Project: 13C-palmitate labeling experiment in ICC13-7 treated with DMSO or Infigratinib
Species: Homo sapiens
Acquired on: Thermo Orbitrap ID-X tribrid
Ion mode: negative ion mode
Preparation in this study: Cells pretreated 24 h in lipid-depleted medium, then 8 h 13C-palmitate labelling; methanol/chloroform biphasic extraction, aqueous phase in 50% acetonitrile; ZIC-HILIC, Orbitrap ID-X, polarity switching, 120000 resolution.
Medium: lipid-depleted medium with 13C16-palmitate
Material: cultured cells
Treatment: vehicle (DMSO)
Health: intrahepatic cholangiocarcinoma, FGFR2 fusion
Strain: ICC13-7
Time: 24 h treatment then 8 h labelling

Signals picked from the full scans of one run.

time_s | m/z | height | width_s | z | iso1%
1061 | 76.970 | 6.7e5 | 8 | - | -
1062 | 100.986 | 3.5e5 | 5 | - | -
1062 | 140.012 | 2.2e5 | 10 | - | -
1065 | 140.012 | 3.1e5 | 8 | - | -
1065 | 175.043 | 2.0e5 | 6 | 1 | 15
1065 | 116.928 | 1.2e5 | 8 | - | -
1067 | 175.043 | 4.7e5 | 8 | 1 | 6
1067 | 116.929 | 3.2e5 | 8 | - | -
1069 | 76.970 | 6.7e5 | 11 | - | -
1069 | 175.043 | 4.8e5 | 11 | 1 | 6
1069 | 116.928 | 4.0e5 | 5 | - | -
1072 | 94.981 | 1.7e6 | 14 | - | -
1072 | 100.986 | 3.5e5 | 27 | - | -
1072 | 140.012 | 2.6e5 | 8 | - | -
1072 | 78.959 | 2.3e5 | 22 | - | -
1072 | 134.895 | 2.0e5 | 8 | - | -
1072 | 320.062 | 1.2e5 | 19 | 1 | 13
1073 | 191.020 | 1.0e5 | 8 | - | -
1075 | 116.929 | 7.4e5 | 8 | - | -
1075 | 140.012 | 2.4e5 | 5 | - | -
1076 | 140.012 | 2.0e5 | 11 | - | -
1076 | 194.906 | 2.0e5 | 19 | - | -
1077 | 94.981 | 1.8e6 | 11 | - | -
1077 | 116.929 | 8.6e5 | 11 | - | -
1078 | 116.928 | 3.3e5 | 8 | - | -
1083 | 76.970 | 6.8e5 | 19 | - | -
1083 | 173.104 | 3.2e5 | 5 | - | -
1083 | 134.895 | 1.6e5 | 4 | - | -
1084 | 140.012 | 2.7e5 | 12 | - | -
1084 | 134.895 | 2.5e5 | 6 | - | -
1085 | 94.981 | 1.7e6 | 16 | - | -
1085 | 116.929 | 5.4e5 | 9 | - | -
1085 | 105.000 | 4.2e5 | 38 | - | -
1085 | 134.895 | 1.5e5 | 10 | - | -
1086 | 175.043 | 4.7e5 | 16 | - | -
1086 | 191.020 | 1.0e5 | 10 | - | -
1088 | 116.929 | 3.9e5 | 8 | - | -
1089 | 191.020 | 1.8e5 | 16 | 1 | 14
1089 | 193.026 | 1.3e5 | 14 | - | -
1091 | 173.104 | 1.4e6 | 8 | 1 | 4
1092 | 173.104 | 8.5e5 | 5 | 1 | 6
1092 | 175.043 | 1.9e5 | 5 | - | -
1092 | 140.012 | 1.7e5 | 5 | - | -
1093 | 90.971 | 3.5e5 | 31 | - | -
1094 | 173.104 | 1.8e6 | 5 | 1 | 3
1094 | 100.986 | 3.3e5 | 8 | - | -
1094 | 116.929 | 2.7e5 | 8 | - | -
1094 | 140.012 | 2.1e5 | 20 | - | -
1096 | 94.981 | 1.7e6 | 8 | - | -
1096 | 76.970 | 6.7e5 | 10 | - | -
1096 | 174.108 | 1.1e5 | 7 | - | -
1097 | 175.043 | 4.5e5 | 8 | - | -
1098 | 195.086 | 1.2e5 | 14 | 1 | 8
1099 | 116.929 | 2.5e5 | 7 | - | -
1099 | 131.083 | 2.3e5 | 13 | - | -
1101 | 94.981 | 1.7e6 | 10 | - | -
1101 | 76.970 | 6.7e5 | 10 | - | -
1101 | 100.986 | 3.2e5 | 10 | - | -
1102 | 175.043 | 4.6e5 | 5 | - | -
1102 | 193.026 | 1.6e5 | 13 | 1 | 20
1102 | 144.975 | 9.9e4 | 7 | - | -
1103 | 131.083 | 2.3e5 | 10 | 1 | 5
1104 | 173.104 | 1.6e6 | 15 | - | -
1106 | 94.981 | 1.7e6 | 10 | - | -
1106 | 90.971 | 3.4e5 | 13 | - | -
1106 | 116.929 | 2.3e5 | 10 | - | -
1106 | 140.012 | 1.8e5 | 18 | - | -
1108 | 76.970 | 6.9e5 | 10 | - | -
1111 | 100.986 | 3.3e5 | 8 | - | -
1111 | 116.929 | 2.3e5 | 8 | - | -
1112 | 173.104 | 9.5e5 | 6 | - | -
1112 | 175.043 | 4.7e5 | 13 | 1 | 5
1112 | 191.020 | 2.6e5 | 10 | - | -
1112 | 193.026 | 1.9e5 | 13 | 1 | 16
1113 | 131.083 | 1.7e5 | 21 | - | -
1113 | 195.086 | 9.9e4 | 24 | - | -
1114 | 175.043 | 1.9e5 | 5 | 1 | 12
1114 | 140.012 | 1.4e5 | 10 | - | -
1116 | 76.970 | 6.8e5 | 15 | - | -
1117 | 173.104 | 1.5e6 | 18 | - | -
1117 | 116.928 | 1.1e5 | 10 | - | -
1118 | 94.981 | 1.7e6 | 13 | - | -
1118 | 175.043 | 4.9e5 | 8 | 1 | 6
1118 | 140.012 | 1.7e5 | 16 | - | -
1121 | 100.986 | 3.6e5 | 15 | - | -
1122 | 191.020 | 2.7e5 | 10 | - | -
1122 | 175.043 | 2.0e5 | 5 | - | -
1124 | 76.970 | 7.1e5 | 16 | - | -
1125 | 116.929 | 2.6e5 | 16 | - | -
1126 | 94.981 | 1.7e6 | 13 | - | -
1126 | 175.043 | 4.8e5 | 8 | - | -
1127 | 173.104 | 5.8e5 | 5 | - | -
1127 | 100.986 | 3.5e5 | 5 | - | -
1127 | 193.026 | 2.1e5 | 18 | - | -
1127 | 116.929 | 1.1e5 | 6 | - | -
1129 | 191.020 | 2.8e5 | 5 | - | -
1130 | 173.104 | 1.0e6 | 11 | 1 | 0
1132 | 94.981 | 1.8e6 | 8 | - | -
1132 | 116.929 | 2.4e5 | 8 | - | -
1132 | 131.083 | 1.1e5 | 11 | - | -
1133 | 173.104 | 4.9e5 | 5 | 1 | 1
1133 | 100.986 | 3.7e5 | 8 | - | -
1133 | 191.020 | 2.9e5 | 16 | 1 | 16
1133 | 193.026 | 2.2e5 | 11 | 1 | 12
1134 | 94.981 | 1.7e6 | 19 | - | -
1134 | 76.970 | 6.5e5 | 8 | - | -
1134 | 175.043 | 4.9e5 | 5 | - | -
1135 | 175.043 | 1.8e5 | 5 | - | -
1135 | 140.012 | 1.5e5 | 8 | - | -
1137 | 94.981 | 1.8e6 | 11 | - | -
1137 | 76.970 | 7.1e5 | 11 | - | -
1137 | 175.043 | 4.9e5 | 9 | - | -
1137 | 105.000 | 3.6e5 | 28 | - | -
1137 | 116.929 | 2.6e5 | 8 | - | -
1138 | 175.043 | 1.9e5 | 5 | - | -
1138 | 140.012 | 1.1e5 | 11 | - | -
1138 | 100.986 | 1.1e5 | 8 | - | -
1140 | 212.075 | 8.5e5 | 76 | - | -
1140 | 173.104 | 8.1e5 | 8 | - | -
1140 | 116.929 | 2.7e5 | 14 | - | -
1140 | 78.959 | 1.8e5 | 19 | - | -
1140 | 505.988 | 1.1e5 | 141 | 1 | 13
1140 | 194.906 | 1.1e5 | 15 | - | -
1141 | 175.043 | 5.0e5 | 14 | 1 | 0
1142 | 94.981 | 1.6e6 | 11 | - | -
1142 | 76.970 | 6.8e5 | 16 | - | -
1142 | 100.986 | 3.9e5 | 16 | - | -
1143 | 175.043 | 1.9e5 | 5 | 1 | 1
1143 | 116.928 | 1.1e5 | 10 | - | -
1145 | 90.971 | 3.9e5 | 40 | - | -
1146 | 173.104 | 6.7e5 | 12 | 1 | 0
1146 | 140.012 | 1.4e5 | 16 | - | -
1148 | 94.981 | 1.7e6 | 11 | - | -
1148 | 96.970 | 4.8e5 | 11 | - | -
1148 | 134.895 | 2.6e5 | 5 | - | -
1148 | 193.026 | 2.4e5 | 22 | 1 | 20
1148 | 98.967 | 1.4e5 | 16 | - | -
1151 | 94.981 | 1.7e6 | 14 | - | -
1151 | 173.104 | 5.8e5 | 8 | - | -
1151 | 105.000 | 3.3e5 | 9 | - | -
1151 | 116.929 | 2.7e5 | 5 | - | -
1151 | 191.020 | 3.3e5 | 19 | - | -
1151 | 172.958 | 1.0e5 | 11 | - | -
1153 | 76.970 | 6.0e5 | 8 | - | -
1153 | 175.043 | 5.0e5 | 11 | - | -
1153 | 90.971 | 4.0e5 | 19 | - | -
1153 | 134.895 | 1.4e5 | 5 | - | -
1154 | 100.986 | 1.1e5 | 14 | - | -
1156 | 212.075 | 8.1e5 | 11 | - | -
1156 | 173.104 | 5.6e5 | 12 | - | -
1156 | 100.986 | 4.1e5 | 8 | - | -
1156 | 140.012 | 1.1e5 | 5 | - | -
1157 | 116.929 | 2.8e5 | 16 | - | -
1157 | 191.020 | 2.7e5 | 11 | - | -
1159 | 94.981 | 1.7e6 | 14 | - | -
1159 | 76.970 | 7.1e5 | 14 | - | -
1159 | 100.986 | 4.2e5 | 8 | - | -
1159 | 105.000 | 3.3e5 | 12 | - | -
1159 | 78.959 | 2.2e5 | 24 | - | -
1160 | 175.043 | 1.9e5 | 7 | - | -
1160 | 191.020 | 1.7e5 | 12 | - | -
1161 | 94.981 | 1.7e6 | 11 | - | -
1161 | 105.000 | 3.2e5 | 25 | - | -
1162 | 175.043 | 5.0e5 | 5 | - | -
1162 | 173.104 | 4.7e5 | 20 | - | -
1162 | 140.012 | 1.2e5 | 13 | - | -
1162 | 100.986 | 1.2e5 | 8 | - | -
1162 | 172.958 | 9.8e4 | 16 | - | -
1165 | 191.020 | 2.6e5 | 8 | 1 | 14
1165 | 193.026 | 2.1e5 | 11 | - | -
1165 | 175.043 | 1.9e5 | 5 | - | -
1165 | 194.906 | 1.3e5 | 22 | - | -
1167 | 94.981 | 1.7e6 | 14 | 1 | 0
1167 | 76.970 | 6.6e5 | 8 | - | -
1167 | 116.929 | 2.8e5 | 19 | - | -
1168 | 175.043 | 1.9e5 | 10 | 1 | 15
1170 | 94.981 | 1.7e6 | 11 | 1 | 0
1170 | 175.043 | 5.1e5 | 8 | 1 | 6
1170 | 90.971 | 4.0e5 | 14 | - | -
1170 | 193.026 | 1.2e5 | 8 | - | -
1172 | 175.043 | 5.1e5 | 14 | 1 | 6
1172 | 191.020 | 2.6e5 | 14 | - | -
1173 | 173.104 | 3.9e5 | 11 | - | -
1173 | 193.026 | 2.1e5 | 8 | 1 | 22
1175 | 76.970 | 6.9e5 | 11 | - | -
1176 | 191.020 | 1.6e5 | 8 | 1 | 21
1176 | 140.012 | 1.0e5 | 22 | - | -
1178 | 94.981 | 1.7e6 | 11 | - | -
1179 | 100.986 | 4.7e5 | 19 | - | -
1179 | 194.906 | 1.5e5 | 11 | - | -
1179 | 144.975 | 1.0e5 | 5 | - | -
1180 | 76.970 | 6.7e5 | 11 | - | -
1180 | 116.929 | 2.9e5 | 19 | - | -
1180 | 191.020 | 2.5e5 | 5 | 1 | 15
1180 | 193.026 | 2.0e5 | 13 | 1 | 21
1181 | 173.104 | 3.2e5 | 13 | - | -
1181 | 144.975 | 1.0e5 | 11 | - | -
1183 | 191.020 | 2.3e5 | 11 | 1 | 16
1184 | 175.043 | 5.0e5 | 8 | 1 | 6
1186 | 94.981 | 1.7e6 | 11 | - | -
